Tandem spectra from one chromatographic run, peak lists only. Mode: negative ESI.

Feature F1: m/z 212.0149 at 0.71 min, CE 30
92.0488=0.291
134.0262=0.065
136.0420=0.235
140.9998=0.318
146.0957=0.512
148.1114=1.000
156.0110=0.205

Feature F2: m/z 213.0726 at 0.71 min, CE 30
92.0489=0.144
93.0522=0.198
136.0424=0.116
137.0457=0.104
140.9999=0.153
142.0031=0.208
146.0958=0.055
147.0993=0.498
148.1116=0.077
149.1148=1.000
156.0110=0.092
157.0141=0.163

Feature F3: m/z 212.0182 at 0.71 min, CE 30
92.0488=0.267
134.0264=0.059
136.0420=0.241
140.9996=0.349
146.0957=0.503
148.1114=1.000
156.0106=0.218

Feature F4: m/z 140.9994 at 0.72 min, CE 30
108.3268=1.000
114.6216=0.962

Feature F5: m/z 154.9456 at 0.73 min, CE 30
96.9589=0.010
154.9456=1.000

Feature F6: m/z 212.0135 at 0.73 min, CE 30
92.0489=0.316
134.0265=0.058
136.0417=0.223
140.9998=0.298
146.0956=0.441
148.1113=1.000
156.0107=0.220

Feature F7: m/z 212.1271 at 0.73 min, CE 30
92.0488=0.321
136.0415=0.240
140.9996=0.317
146.0956=0.492
148.1114=1.000
156.0108=0.220

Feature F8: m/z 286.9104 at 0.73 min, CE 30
214.9127=0.056
232.9232=1.000

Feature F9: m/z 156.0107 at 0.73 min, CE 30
79.9795=0.019
92.0488=0.471
156.0107=1.000

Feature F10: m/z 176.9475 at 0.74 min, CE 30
94.9793=0.058
156.9413=1.000
158.9369=0.089
176.9475=0.202

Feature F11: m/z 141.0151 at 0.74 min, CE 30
73.1326=0.839
89.4816=0.828
141.0188=1.000

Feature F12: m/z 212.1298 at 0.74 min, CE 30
92.0488=0.333
134.0265=0.058
136.0420=0.252
140.9997=0.353
146.0957=0.477
148.1113=1.000
156.0105=0.224

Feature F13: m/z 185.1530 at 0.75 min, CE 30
185.0451=0.009
185.0964=0.077
185.1137=0.017
185.1530=1.000
185.1935=0.006

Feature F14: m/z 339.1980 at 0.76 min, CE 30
103.0678=0.006
183.0103=0.046
256.9012=0.010
339.1981=1.000

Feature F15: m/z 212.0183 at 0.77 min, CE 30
92.0488=0.306
134.0265=0.046
136.0418=0.216
140.9998=0.302
146.0956=0.488
148.1114=1.000
156.0105=0.210

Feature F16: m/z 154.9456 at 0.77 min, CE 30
154.9456=1.000
155.0337=0.015

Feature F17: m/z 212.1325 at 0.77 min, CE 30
92.0489=0.296
134.0263=0.066
136.0420=0.242
140.9997=0.325
146.0957=0.466
148.1114=1.000
156.0107=0.236

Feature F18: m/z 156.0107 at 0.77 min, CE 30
78.9713=0.026
92.0489=0.471
156.0107=1.000

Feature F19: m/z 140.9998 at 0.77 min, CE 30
82.2103=0.765
89.3914=0.960
137.3588=1.000

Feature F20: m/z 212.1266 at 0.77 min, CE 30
92.0488=0.315
134.0264=0.061
136.0419=0.216
140.9996=0.333
146.0957=0.448
148.1114=1.000
156.0104=0.226

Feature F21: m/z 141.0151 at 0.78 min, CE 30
94.0181=0.916
100.3755=0.960
102.6333=1.000

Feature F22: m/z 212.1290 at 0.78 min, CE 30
92.0490=0.346
134.0266=0.073
136.0417=0.239
140.9998=0.354
146.0957=0.520
148.1114=1.000
156.0104=0.227

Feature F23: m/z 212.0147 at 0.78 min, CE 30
92.0489=0.289
136.0419=0.231
140.9996=0.359
146.0958=0.477
148.1114=1.000
156.0106=0.239
212.0128=0.069

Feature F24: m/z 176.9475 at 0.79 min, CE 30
94.9787=0.130
156.9412=1.000
158.9370=0.115
176.9478=0.191

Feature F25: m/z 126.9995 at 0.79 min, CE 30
78.7175=0.780
83.3458=0.950
98.0727=1.000

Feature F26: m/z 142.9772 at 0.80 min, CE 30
97.1235=0.466
142.9768=1.000

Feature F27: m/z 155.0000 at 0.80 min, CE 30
72.9913=1.000
97.0291=0.230
106.9916=0.253

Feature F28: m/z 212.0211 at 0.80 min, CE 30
92.0489=0.311
134.0264=0.056
136.0422=0.232
140.9996=0.334
146.0957=0.484
148.1113=1.000
156.0106=0.206
212.0245=0.056

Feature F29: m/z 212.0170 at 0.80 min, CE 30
92.0489=0.342
134.0261=0.055
136.0421=0.228
140.9997=0.349
146.0957=0.460
148.1115=1.000
156.0107=0.226

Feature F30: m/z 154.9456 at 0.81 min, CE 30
72.9913=0.011
154.9456=1.000

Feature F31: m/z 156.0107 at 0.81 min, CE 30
78.9716=0.019
92.0488=0.464
156.0107=1.000

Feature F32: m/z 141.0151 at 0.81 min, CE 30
112.9536=0.838
114.0086=1.000

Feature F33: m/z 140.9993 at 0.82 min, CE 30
79.3165=1.000

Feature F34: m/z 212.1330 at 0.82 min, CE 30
92.0488=0.326
134.0263=0.061
136.0419=0.228
140.9998=0.331
146.0957=0.472
148.1114=1.000
156.0105=0.231

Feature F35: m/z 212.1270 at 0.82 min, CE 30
92.0489=0.380
134.0263=0.054
136.0418=0.204
140.9998=0.354
146.0957=0.507
148.1114=1.000
156.0110=0.206

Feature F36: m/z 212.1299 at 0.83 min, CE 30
92.0488=0.314
134.0266=0.051
136.0419=0.222
140.9997=0.310
146.0957=0.474
148.1114=1.000
156.0107=0.204

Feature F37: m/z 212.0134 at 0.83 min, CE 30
92.0488=0.338
136.0419=0.243
140.9998=0.317
146.0957=0.459
148.1114=1.000
156.0108=0.205

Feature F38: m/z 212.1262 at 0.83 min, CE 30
92.0488=0.327
134.0259=0.049
136.0419=0.225
140.9997=0.359
146.0956=0.488
148.1114=1.000
156.0108=0.242
212.1223=0.045

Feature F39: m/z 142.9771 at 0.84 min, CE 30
75.7280=0.411
142.9774=1.000

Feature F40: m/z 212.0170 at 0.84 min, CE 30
92.0489=0.319
134.0264=0.056
136.0419=0.182
140.9998=0.341
146.0957=0.440
148.1113=1.000
156.0105=0.217
212.0139=0.066

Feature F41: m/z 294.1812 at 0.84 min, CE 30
96.9585=0.310
202.8146=0.018
222.1561=0.014
233.9234=0.026
275.8782=0.140
294.1811=1.000

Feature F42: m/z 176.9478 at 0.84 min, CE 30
94.9787=0.079
156.9413=1.000
158.9371=0.095
176.9473=0.178

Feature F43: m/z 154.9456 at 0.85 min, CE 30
72.9911=0.012
111.0033=0.006
123.9077=0.007
154.9456=1.000

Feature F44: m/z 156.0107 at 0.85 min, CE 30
78.9715=0.034
79.9794=0.042
92.0488=0.464
156.0107=1.000

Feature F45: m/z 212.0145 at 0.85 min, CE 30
92.0488=0.275
134.0263=0.054
136.0419=0.216
140.9996=0.350
146.0957=0.484
148.1114=1.000
156.0107=0.239
212.0109=0.064

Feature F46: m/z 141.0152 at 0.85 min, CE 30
70.5632=1.000

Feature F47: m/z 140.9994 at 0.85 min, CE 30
85.0004=0.947
101.6382=1.000
125.4623=0.853

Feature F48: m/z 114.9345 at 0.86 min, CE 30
78.4961=0.015
83.3487=0.017
114.9345=1.000

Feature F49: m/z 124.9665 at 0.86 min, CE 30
70.7661=0.161
121.4696=0.158
124.9666=1.000

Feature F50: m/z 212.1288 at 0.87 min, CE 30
92.0489=0.334
134.0259=0.051
136.0419=0.275
140.9996=0.324
146.0957=0.498
148.1114=1.000
156.0107=0.214

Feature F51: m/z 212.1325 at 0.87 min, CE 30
92.0488=0.282
134.0265=0.061
136.0421=0.270
140.9997=0.328
146.0958=0.459
148.1114=1.000
156.0108=0.204
212.1356=0.076

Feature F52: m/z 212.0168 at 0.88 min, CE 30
92.0489=0.318
134.0266=0.049
136.0419=0.232
140.9998=0.354
146.0957=0.450
148.1114=1.000
156.0109=0.232

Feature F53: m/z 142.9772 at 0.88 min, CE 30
71.1493=0.254
75.2947=0.200
101.0429=0.209
142.9768=1.000

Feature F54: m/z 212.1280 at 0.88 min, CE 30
92.0488=0.254
134.0264=0.046
136.0420=0.179
140.9997=0.343
146.0957=0.408
148.1115=1.000
156.0108=0.208

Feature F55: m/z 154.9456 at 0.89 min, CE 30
72.9914=0.008
154.9456=1.000

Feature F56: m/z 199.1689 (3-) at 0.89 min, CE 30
106.6738=0.006
136.9256=0.007
196.7518=0.016
196.7742=0.036
199.1688=1.000
304.2169=0.009
373.4372=0.007

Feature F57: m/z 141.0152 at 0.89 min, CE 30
75.8799=0.973
79.4380=0.975
89.1437=1.000
99.7203=0.869

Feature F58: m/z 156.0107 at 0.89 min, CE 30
79.9796=0.032
92.0488=0.466
156.0107=1.000

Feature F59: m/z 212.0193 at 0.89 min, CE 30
92.0489=0.328
134.0265=0.051
136.0419=0.226
140.9997=0.338
146.0958=0.476
148.1114=1.000
156.0110=0.203

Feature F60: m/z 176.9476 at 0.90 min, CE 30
94.9787=0.074
156.9412=1.000
158.9369=0.105
176.9476=0.177

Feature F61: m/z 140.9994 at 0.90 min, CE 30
95.0972=0.977
107.2371=1.000
138.3227=0.946

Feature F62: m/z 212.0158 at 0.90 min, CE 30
92.0488=0.294
136.0419=0.215
140.9996=0.302
146.0957=0.448
148.1114=1.000
156.0105=0.196

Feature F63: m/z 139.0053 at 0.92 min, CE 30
95.7932=0.041
96.9584=1.000
106.2173=0.044
115.8550=0.047
118.2311=0.041
139.0051=0.339

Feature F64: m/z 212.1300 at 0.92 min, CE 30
92.0489=0.359
93.0327=0.047
134.0262=0.048
136.0420=0.229
140.9997=0.306
146.0957=0.490
148.1114=1.000
156.0106=0.208

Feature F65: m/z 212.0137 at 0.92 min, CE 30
92.0489=0.293
134.0263=0.057
136.0420=0.215
140.9996=0.352
146.0957=0.541
148.1114=1.000
156.0106=0.254
212.0127=0.064

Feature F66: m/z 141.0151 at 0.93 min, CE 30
71.0822=0.631
78.7538=0.561
79.8239=0.684
87.2217=0.626
131.2990=0.627
141.0182=1.000

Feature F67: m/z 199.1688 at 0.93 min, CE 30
198.9537=0.005
199.0604=0.007
199.1257=0.005
199.1342=0.014
199.1687=1.000

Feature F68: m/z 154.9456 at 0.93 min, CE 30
154.9456=1.000

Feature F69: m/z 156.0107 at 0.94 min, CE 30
78.9716=0.017
79.9794=0.042
92.0489=0.410
156.0107=1.000

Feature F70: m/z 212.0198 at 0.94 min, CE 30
92.0489=0.330
134.0263=0.064
136.0421=0.253
140.9999=0.331
146.0957=0.496
148.1114=1.000
156.0106=0.254

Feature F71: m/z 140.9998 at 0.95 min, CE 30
77.0847=1.000
81.4057=0.998
111.5432=0.971

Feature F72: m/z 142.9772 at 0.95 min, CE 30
74.6300=0.170
77.5798=0.192
113.2504=0.212
113.7848=0.228
142.9773=1.000

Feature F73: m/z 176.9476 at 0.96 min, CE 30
94.9788=0.078
156.9413=1.000
158.9372=0.087
176.9473=0.187

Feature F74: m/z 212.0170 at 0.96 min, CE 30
92.0489=0.307
136.0419=0.222
140.9998=0.356
146.0957=0.484
148.1115=1.000
156.0108=0.229

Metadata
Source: Homo sapiens
Acquired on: Thermo Q Exactive Plus Orbitrap
Run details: material: jejunum lumen supernatant; method: CSH, negative mode; time: time point 3; factor: Time point 3
Dataset: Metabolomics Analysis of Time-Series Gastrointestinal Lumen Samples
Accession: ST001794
